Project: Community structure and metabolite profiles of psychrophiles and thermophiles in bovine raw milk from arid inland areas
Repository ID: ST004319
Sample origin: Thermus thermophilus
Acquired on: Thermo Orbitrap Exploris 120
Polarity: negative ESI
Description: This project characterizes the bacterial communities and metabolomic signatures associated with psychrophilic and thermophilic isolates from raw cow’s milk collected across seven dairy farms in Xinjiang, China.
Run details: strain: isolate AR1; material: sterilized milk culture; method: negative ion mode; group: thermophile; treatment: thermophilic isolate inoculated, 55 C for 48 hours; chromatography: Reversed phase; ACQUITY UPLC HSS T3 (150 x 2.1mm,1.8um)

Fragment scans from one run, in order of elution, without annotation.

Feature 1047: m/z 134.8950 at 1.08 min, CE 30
    134.8951	100
    126.0681	8

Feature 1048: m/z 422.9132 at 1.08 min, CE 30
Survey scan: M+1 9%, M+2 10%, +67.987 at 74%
    218.9509	100
    110.7519	82
    87.9685	79
    56.4009	72

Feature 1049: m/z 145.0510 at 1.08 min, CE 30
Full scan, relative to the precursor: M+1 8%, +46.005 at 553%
    145.0511	100
    145.0996	83

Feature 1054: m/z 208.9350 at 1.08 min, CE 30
    47.1255	100
    84.1691	96

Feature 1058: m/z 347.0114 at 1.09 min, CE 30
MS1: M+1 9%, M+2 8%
    148.2659	100
    234.3715	96
    98.8918	96
    120.8131	91
    55.7773	85
    85.6019	84
    103.8707	83
    59.4101	72

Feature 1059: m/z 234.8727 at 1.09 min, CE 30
    234.8737	100
    87.5060	47
    68.5721	38
    226.1696	36
    70.6011	34
    113.2711	32

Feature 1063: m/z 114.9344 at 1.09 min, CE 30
    114.9346	100
    79.4450	8
    79.9436	7

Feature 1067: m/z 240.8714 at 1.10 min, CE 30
    240.8725	100
    173.0460	33
    204.6042	15
    60.3065	14
    117.6184	14
    52.5102	13
    65.7398	13
    53.2170	13

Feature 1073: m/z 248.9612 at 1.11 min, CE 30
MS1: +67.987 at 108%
    108.9116	100
    137.8751	98
    78.6838	96

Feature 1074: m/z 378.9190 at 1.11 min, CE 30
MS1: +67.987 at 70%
    174.9576	100
    174.1218	91
    105.6097	84
    62.7336	74
    54.9006	67

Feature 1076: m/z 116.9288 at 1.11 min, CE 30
    116.9289	100
    99.9260	2
    73.0297	2

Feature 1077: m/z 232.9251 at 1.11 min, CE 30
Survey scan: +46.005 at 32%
    232.9254	100
    214.9157	74
    106.7476	30
    52.0708	29

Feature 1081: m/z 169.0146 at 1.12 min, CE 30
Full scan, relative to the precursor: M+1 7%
    125.0248	100
    169.0146	73

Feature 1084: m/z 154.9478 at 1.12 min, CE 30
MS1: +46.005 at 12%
    154.9479	100
    111.0202	45
    99.9218	26
    54.0187	21

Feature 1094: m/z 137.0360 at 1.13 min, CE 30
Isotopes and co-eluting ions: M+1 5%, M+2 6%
    93.0461	100
    137.0364	50

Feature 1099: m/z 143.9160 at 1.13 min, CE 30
    99.9261	100
    143.9159	29
    76.0006	20
    79.0419	19

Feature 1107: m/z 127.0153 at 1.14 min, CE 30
    127.0156	100
    41.9987	57
    81.5465	23
    54.6200	21

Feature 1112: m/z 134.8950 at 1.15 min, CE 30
    134.8952	100
    47.9697	6
    97.9061	6

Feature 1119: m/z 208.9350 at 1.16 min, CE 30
    121.0303	100
    184.0029	61
    120.8425	52
    168.0571	51

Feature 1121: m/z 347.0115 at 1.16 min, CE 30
    173.0460	100
    110.0913	29
    340.3476	29
    110.0256	28

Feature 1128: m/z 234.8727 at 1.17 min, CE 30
    234.8741	100
    221.7483	29
    82.0617	28
    75.0831	27

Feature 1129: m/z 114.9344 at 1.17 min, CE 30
    114.9344	100
    47.0920	8
    50.4935	7
    72.9749	7
    71.0504	7

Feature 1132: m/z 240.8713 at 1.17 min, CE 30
    240.8714	100
    173.0462	17
    135.1587	11
    116.8410	10

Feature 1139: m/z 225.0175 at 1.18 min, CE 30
    88.8668	100
    163.9491	100
    90.0458	100
    206.1841	100
    82.9265	99
    63.0940	96
    127.1566	95
    181.2020	91
    206.0162	88
    98.0804	87
    143.0639	87
    216.2291	87
    161.9872	86
    123.0779	85
    95.1069	82
    64.0321	82
    192.0041	81
    86.9695	81

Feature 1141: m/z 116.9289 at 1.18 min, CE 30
    116.9289	100
    99.9261	2
    73.0298	1

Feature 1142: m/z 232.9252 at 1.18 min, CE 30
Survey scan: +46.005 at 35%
    232.9263	100
    214.9155	47
    61.9001	24
    100.4020	24

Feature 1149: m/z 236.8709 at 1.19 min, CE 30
    236.8712	100
    52.1323	36
    68.2013	34
    73.4344	33
    95.0330	32

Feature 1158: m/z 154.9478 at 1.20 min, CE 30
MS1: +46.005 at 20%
    154.9479	100
    111.0210	58
    137.7764	31
    60.8909	29
    57.7092	29
    52.6232	28
    59.1040	27
    72.4229	25

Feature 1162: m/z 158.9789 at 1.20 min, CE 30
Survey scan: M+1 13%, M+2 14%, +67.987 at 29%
    130.9841	100
    114.9893	29
    97.0135	26
    72.9392	20

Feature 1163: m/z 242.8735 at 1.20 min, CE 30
    242.8742	100
    174.9569	27
    82.0260	20
    83.0076	18

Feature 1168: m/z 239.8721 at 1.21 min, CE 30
    239.8717	100
    69.2881	29
    110.3756	28
    206.6927	27
    153.6325	26
    56.0826	25
    134.6296	25
    211.4432	24

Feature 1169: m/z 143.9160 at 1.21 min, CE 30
    99.9263	100
    143.9168	29
    62.0297	17
    69.9433	15

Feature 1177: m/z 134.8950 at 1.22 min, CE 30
    134.8950	100
    57.0986	8
    90.7493	8
    45.6907	7
    97.0132	6

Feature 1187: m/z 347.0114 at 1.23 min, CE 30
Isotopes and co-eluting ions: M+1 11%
    252.4824	100
    51.5687	90
    52.2522	85
    89.9076	82

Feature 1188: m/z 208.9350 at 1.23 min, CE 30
    101.3735	100
    148.9524	99
    97.9221	99
    131.6329	96
    66.0494	93
    135.6081	88
    112.8111	87

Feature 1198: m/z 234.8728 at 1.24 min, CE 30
    234.8730	100
    82.1732	19
    207.0545	18
    67.9625	16
    64.4848	16

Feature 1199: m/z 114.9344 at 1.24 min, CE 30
    114.9345	100
    59.0141	10
    53.2642	8
    82.8498	8
    91.7602	8

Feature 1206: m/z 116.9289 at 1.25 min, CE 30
    116.9289	100
    99.9261	2
    73.0297	1

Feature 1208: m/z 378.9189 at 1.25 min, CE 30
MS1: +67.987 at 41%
    218.7088	100
    150.1053	98
    77.9691	95
    56.6992	92

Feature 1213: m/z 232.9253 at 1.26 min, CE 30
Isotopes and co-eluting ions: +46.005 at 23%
    232.9260	100
    214.9151	69
    183.0220	46
    116.0054	44
    98.0796	39

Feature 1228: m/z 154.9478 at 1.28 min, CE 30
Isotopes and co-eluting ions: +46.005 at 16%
    111.0207	100
    154.9482	78
    62.9843	33
    44.9864	29

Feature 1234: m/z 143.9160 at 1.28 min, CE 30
    99.9261	100
    143.9158	27
    52.6791	14
    45.6399	12
    62.0625	12

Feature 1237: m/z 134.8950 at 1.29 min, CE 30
    134.8951	100
    79.8818	6

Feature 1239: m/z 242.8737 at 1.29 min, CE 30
    242.8745	100
    60.7856	23
    110.2225	21
    79.6145	20

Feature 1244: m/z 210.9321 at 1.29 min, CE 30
    107.8056	100
    54.3925	99
    61.0828	94
    174.9511	92

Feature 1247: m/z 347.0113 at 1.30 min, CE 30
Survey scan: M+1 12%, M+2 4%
    327.0867	100
    197.2633	93
    201.2853	92
    74.2147	91
    97.6004	86
    68.4629	86
    57.4818	81
    75.1931	79
    75.4828	75
    187.9282	74

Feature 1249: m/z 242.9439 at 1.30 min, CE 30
    174.9561	100
    155.9086	89
    96.1947	84
    65.7699	82
    112.7493	77

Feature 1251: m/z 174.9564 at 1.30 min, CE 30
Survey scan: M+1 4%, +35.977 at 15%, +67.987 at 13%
    146.9617	100
    44.9984	20
    112.0490	12
    130.0593	11
    174.9562	10
    156.9440	9
    155.9476	8
    118.9666	8
    130.0234	4
    86.0333	4
    111.0458	3
    85.0300	3
    146.0546	3
    129.0556	3
    129.0200	2
    59.0140	2
    102.0283	2
    86.0697	2

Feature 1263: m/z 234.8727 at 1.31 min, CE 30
    234.8726	100
    135.0962	14
    163.0283	13
    126.3143	13

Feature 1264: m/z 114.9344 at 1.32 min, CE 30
    114.9347	100
    45.6583	8
    41.3043	7
    86.0130	7

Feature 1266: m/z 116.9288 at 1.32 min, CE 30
    116.9289	100
    99.9260	2
    73.0296	1

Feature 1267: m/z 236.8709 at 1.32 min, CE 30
    236.8717	100
    70.6496	20

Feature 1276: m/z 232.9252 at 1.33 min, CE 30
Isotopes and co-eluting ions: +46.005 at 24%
    232.9250	100
    214.9146	52
    104.0512	8
    134.0372	7

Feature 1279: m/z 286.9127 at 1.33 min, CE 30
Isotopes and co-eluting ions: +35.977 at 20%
    232.9265	100
    118.8408	49
    54.0091	44
    151.1217	43

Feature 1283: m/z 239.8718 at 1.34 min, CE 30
    239.8717	100
    92.9922	17
    131.0527	17
    163.9496	15

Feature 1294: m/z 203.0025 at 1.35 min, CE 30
    160.6223	100
    49.9840	100
    54.4441	89
    119.9428	86

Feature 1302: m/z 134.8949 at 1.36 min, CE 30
    134.8950	100
    81.3504	7
    45.6043	7
    52.1141	6
    72.1361	5

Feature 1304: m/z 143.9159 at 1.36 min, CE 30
    99.9260	100
    143.9162	35
    85.1177	9

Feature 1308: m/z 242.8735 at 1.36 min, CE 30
    242.8732	100
    111.7624	26
    214.9825	21

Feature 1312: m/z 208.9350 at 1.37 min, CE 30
    95.3589	100
    171.1756	84
    50.4287	80
    79.5257	76
